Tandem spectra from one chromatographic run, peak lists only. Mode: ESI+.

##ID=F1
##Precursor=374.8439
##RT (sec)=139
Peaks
70.063;41
84.078;100
129.098;65
136.072;33
175.114;37
189.082;58
240.128;38
321.148;49
356.139;36
373.164;48

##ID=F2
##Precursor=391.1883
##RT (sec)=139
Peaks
70.063;39
120.077;45
129.098;36
164.069;45
166.083;31
181.092;100
244.161;42
261.119;44
276.128;45
277.112;32

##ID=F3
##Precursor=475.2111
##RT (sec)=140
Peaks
70.063;11
150.054;19
183.108;9
199.103;93
200.105;10
201.118;24
227.097;100
228.100;13
249.121;12
326.163;15

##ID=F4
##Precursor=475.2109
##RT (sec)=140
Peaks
70.063;15
150.054;21
183.108;10
199.103;100
200.106;11
201.118;26
227.097;96
228.100;12
249.120;10
326.163;15

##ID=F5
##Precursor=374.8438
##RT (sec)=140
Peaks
70.063;47
84.078;100
129.098;66
136.072;28
175.114;30
189.082;46
240.128;39
321.149;37
356.140;30
373.164;45

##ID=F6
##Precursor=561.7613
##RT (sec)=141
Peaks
84.078;73
129.098;98
148.057;20
240.129;30
356.140;27
373.164;34
444.238;20
488.234;34
553.248;19
561.762;100

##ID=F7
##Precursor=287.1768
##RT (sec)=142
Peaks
84.042;18
84.078;53
86.094;100
102.052;14
129.098;79
130.082;68
147.108;34
157.128;53
185.122;14
258.138;39

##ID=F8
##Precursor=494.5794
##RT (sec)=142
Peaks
84.079;16
129.098;100
136.071;19
169.057;14
171.145;37
182.077;28
186.083;27
216.093;24
297.100;17
397.198;13

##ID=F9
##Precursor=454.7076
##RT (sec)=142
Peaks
84.079;27
102.052;22
110.068;100
120.077;30
129.098;74
136.072;40
179.065;20
196.091;21
231.118;48
414.153;23

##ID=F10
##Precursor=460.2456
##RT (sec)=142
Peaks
70.063;10
84.078;26
104.049;11
129.098;100
155.078;11
158.094;18
203.116;25
226.148;16
240.128;14
341.174;12

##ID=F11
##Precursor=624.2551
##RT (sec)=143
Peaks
136.072;16
157.093;3
177.082;5
185.087;6
274.132;22
275.137;2
477.977;4
539.991;10
558.002;3
622.013;100

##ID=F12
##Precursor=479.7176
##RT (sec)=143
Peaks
116.067;59
129.098;64
136.071;100
143.077;22
148.056;44
161.087;35
219.093;19
233.122;68
261.117;34
332.152;20

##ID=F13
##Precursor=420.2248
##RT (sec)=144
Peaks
84.078;21
110.068;23
129.098;94
130.046;52
136.071;100
141.098;15
147.072;27
169.093;22
217.128;17
240.129;26

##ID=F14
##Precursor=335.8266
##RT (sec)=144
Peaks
86.094;10
91.051;27
110.067;15
112.083;13
119.045;27
120.077;79
129.098;11
136.072;100
175.114;8
207.108;12

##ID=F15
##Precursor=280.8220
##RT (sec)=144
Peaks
70.063;13
84.042;33
84.078;36
110.068;100
120.077;47
130.046;33
166.056;18
197.160;16
217.130;13
233.133;16

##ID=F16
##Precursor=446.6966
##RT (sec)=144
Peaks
84.041;19
84.079;19
86.095;20
104.049;16
110.067;22
120.078;20
129.098;100
130.047;14
136.071;27
216.090;17

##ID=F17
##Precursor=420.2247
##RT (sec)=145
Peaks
84.042;18
84.078;29
110.067;16
120.077;16
129.098;100
130.046;41
136.072;100
147.071;18
169.092;18
240.128;20

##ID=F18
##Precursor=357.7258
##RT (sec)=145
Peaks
84.042;16
84.078;100
86.093;34
110.068;19
112.082;17
129.098;71
183.108;38
201.118;24
211.113;89
228.138;16

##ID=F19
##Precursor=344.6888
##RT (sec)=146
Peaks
70.063;15
84.042;13
84.078;45
86.093;37
110.067;40
120.078;19
129.098;100
136.071;19
229.148;15
262.133;15

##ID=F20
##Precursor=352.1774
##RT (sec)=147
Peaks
86.094;44
123.040;10
136.071;100
137.075;9
143.113;11
147.039;8
165.050;54
182.076;88
193.091;34
239.096;29

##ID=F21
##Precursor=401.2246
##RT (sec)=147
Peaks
70.063;22
84.078;47
129.098;100
130.046;27
136.071;39
147.072;45
181.129;24
233.122;21
244.122;50
299.200;31

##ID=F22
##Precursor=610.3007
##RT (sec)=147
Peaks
84.042;31
84.078;20
101.067;27
105.063;28
129.098;100
136.072;16
199.067;16
216.092;94
217.075;24
257.117;20

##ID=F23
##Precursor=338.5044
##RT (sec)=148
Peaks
70.063;14
84.078;13
110.068;100
120.077;28
129.098;23
130.082;17
147.108;23
217.126;9
244.159;34
266.154;10

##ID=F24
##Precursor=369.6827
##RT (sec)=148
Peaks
112.083;30
120.077;100
128.103;15
129.098;16
155.113;16
166.081;28
173.123;64
239.143;51
241.122;40
357.215;26

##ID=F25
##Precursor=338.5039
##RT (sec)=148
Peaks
70.063;14
84.078;18
110.068;100
120.077;19
129.098;23
130.081;16
147.108;19
217.127;9
244.158;29
266.154;10

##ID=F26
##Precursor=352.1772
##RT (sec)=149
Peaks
84.078;38
86.093;57
110.067;54
120.076;81
129.098;48
136.071;100
165.050;41
182.076;57
193.091;27
231.118;44

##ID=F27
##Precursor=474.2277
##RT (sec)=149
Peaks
84.078;14
102.051;13
110.067;20
120.077;100
129.098;19
166.081;69
231.118;35
253.111;17
254.108;16
463.263;14

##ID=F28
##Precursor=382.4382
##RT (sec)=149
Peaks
86.094;15
110.067;86
129.099;17
136.071;100
165.050;28
207.082;15
227.107;83
244.134;47
253.159;33
379.197;25

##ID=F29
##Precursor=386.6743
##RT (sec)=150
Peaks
70.063;12
86.094;15
136.071;83
165.049;18
209.096;14
227.107;100
228.110;12
244.133;62
268.133;23
379.199;27

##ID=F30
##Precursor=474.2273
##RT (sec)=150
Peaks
84.078;19
102.052;12
110.067;19
120.077;100
129.098;29
166.081;62
231.117;35
253.110;15
254.108;14
463.263;13

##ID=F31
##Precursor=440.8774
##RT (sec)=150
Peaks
84.078;8
86.093;7
110.068;24
120.077;100
121.080;9
129.098;28
156.072;38
202.078;6
225.091;6
243.101;16

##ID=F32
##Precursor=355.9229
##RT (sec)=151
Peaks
84.042;17
84.078;49
86.093;19
110.068;78
120.077;100
129.098;58
136.072;52
159.088;25
166.082;20
231.118;51

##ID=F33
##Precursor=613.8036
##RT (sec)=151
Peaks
84.041;20
84.078;20
86.094;23
102.051;16
105.062;20
120.061;17
129.098;100
148.056;27
216.092;50
231.091;21

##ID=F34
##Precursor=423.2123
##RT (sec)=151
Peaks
84.042;20
86.093;86
131.114;100
136.071;72
165.049;22
182.076;63
208.091;40
247.100;42
292.121;83
293.107;40

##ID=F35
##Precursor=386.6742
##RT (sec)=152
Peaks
70.063;11
86.093;11
129.098;21
136.071;100
165.049;19
209.096;12
227.107;92
228.110;11
244.134;54
379.199;23

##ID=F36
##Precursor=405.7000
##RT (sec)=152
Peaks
84.077;14
110.067;13
120.076;57
129.098;57
130.047;12
136.071;100
147.040;16
147.072;16
240.128;12
244.122;31

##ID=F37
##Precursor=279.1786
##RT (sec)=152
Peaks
70.063;20
84.041;13
84.078;44
86.093;28
103.050;19
110.068;43
116.066;26
120.077;55
129.098;100
256.157;11

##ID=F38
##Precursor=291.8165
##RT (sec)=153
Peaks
84.078;12
86.094;11
103.051;26
110.068;45
120.077;100
122.067;13
129.098;20
167.088;26
176.113;25
195.083;12

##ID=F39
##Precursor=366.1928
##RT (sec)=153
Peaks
86.094;74
110.068;8
123.040;10
129.098;10
136.072;88
157.129;42
165.050;56
182.076;100
185.124;10
253.111;21

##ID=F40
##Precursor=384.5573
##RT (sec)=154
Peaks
70.064;33
84.078;58
86.093;46
110.068;40
120.078;22
129.098;100
130.047;26
136.071;49
183.144;33
237.128;22

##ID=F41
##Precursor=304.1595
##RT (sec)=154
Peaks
72.078;7
118.061;4
132.077;6
144.076;10
146.056;42
159.087;14
170.056;5
188.065;100
189.069;10
205.091;7

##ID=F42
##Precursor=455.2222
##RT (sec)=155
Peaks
84.078;28
86.094;51
129.098;100
189.082;32
217.077;27
239.145;36
240.128;54
321.148;46
373.163;34
391.184;48

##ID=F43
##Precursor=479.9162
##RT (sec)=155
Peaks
84.079;23
86.094;16
101.068;13
105.062;18
129.099;100
136.071;38
193.092;11
197.123;17
216.092;23
242.180;11

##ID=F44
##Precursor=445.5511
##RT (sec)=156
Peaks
86.094;31
120.077;45
129.098;30
136.072;19
170.088;16
185.098;22
226.112;20
239.144;100
256.170;29
341.138;23

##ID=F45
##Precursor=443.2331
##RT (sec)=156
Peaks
86.094;30
110.068;18
120.077;28
129.099;39
136.071;19
185.099;22
226.113;18
239.144;100
256.171;30
341.137;26

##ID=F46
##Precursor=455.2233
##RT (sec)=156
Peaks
84.078;29
86.094;37
110.068;37
120.076;21
129.098;100
143.114;31
171.108;23
171.144;73
199.139;59
240.127;25

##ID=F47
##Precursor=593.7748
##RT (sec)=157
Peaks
86.093;25
102.052;33
129.099;27
173.050;25
201.082;68
226.113;23
239.145;100
245.070;26
256.170;43
341.137;23

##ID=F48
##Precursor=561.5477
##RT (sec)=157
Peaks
86.094;23
101.067;25
105.063;25
129.099;72
147.072;30
200.099;22
203.098;30
216.093;100
217.112;77
231.092;43

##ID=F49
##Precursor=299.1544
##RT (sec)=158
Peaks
70.064;4
103.051;16
112.084;7
120.077;100
121.081;9
157.105;7
166.082;5
185.099;5
228.097;4
287.144;20

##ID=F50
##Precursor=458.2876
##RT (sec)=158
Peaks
72.079;17
129.099;11
143.114;20
161.088;30
171.109;24
171.145;100
172.148;11
199.140;91
200.141;13
298.206;12

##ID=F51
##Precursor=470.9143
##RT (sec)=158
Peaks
84.079;17
86.094;10
110.068;10
129.062;10
129.099;100
136.072;13
169.057;14
186.083;32
216.093;20
397.200;13

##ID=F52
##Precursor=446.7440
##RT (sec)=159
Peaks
84.042;25
84.078;47
86.095;39
102.053;22
110.068;68
120.077;74
129.099;100
136.073;44
159.087;24
385.202;20

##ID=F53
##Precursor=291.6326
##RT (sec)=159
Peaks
84.078;23
103.051;19
110.068;22
112.083;14
120.077;100
121.081;12
129.098;27
136.073;12
268.133;10
269.117;10

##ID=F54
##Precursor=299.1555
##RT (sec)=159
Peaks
70.064;5
84.042;4
103.052;17
112.084;7
120.078;100
121.081;8
157.105;6
185.100;5
228.098;4
287.145;17

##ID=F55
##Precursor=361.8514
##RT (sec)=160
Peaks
84.042;55
84.079;26
110.069;100
120.078;50
129.099;89
130.047;64
146.115;20
176.115;37
217.129;39
226.114;21

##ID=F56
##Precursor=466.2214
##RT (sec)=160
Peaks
86.095;22
136.073;31
143.115;100
165.051;17
171.109;32
182.078;19
216.062;34
237.082;29
262.066;38
279.092;19

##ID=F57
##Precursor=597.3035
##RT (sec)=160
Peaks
120.078;15
276.129;9
277.113;7
287.145;30
288.148;6
304.172;13
433.212;10
450.238;24
451.241;6
597.303;100

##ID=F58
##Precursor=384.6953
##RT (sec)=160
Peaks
84.043;22
84.078;45
86.095;52
110.069;67
120.078;100
129.099;92
136.072;47
144.062;96
161.089;59
167.089;20

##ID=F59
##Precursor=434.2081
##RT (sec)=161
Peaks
84.043;29
110.069;26
112.084;26
120.079;100
129.100;36
136.073;28
140.068;55
166.084;39
173.126;31
239.147;39

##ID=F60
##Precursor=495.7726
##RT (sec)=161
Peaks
84.079;33
86.095;10
102.053;9
120.078;38
129.100;100
130.102;9
203.100;10
230.147;11
231.095;9
254.120;8

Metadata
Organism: Mus musculus
MS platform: impact
This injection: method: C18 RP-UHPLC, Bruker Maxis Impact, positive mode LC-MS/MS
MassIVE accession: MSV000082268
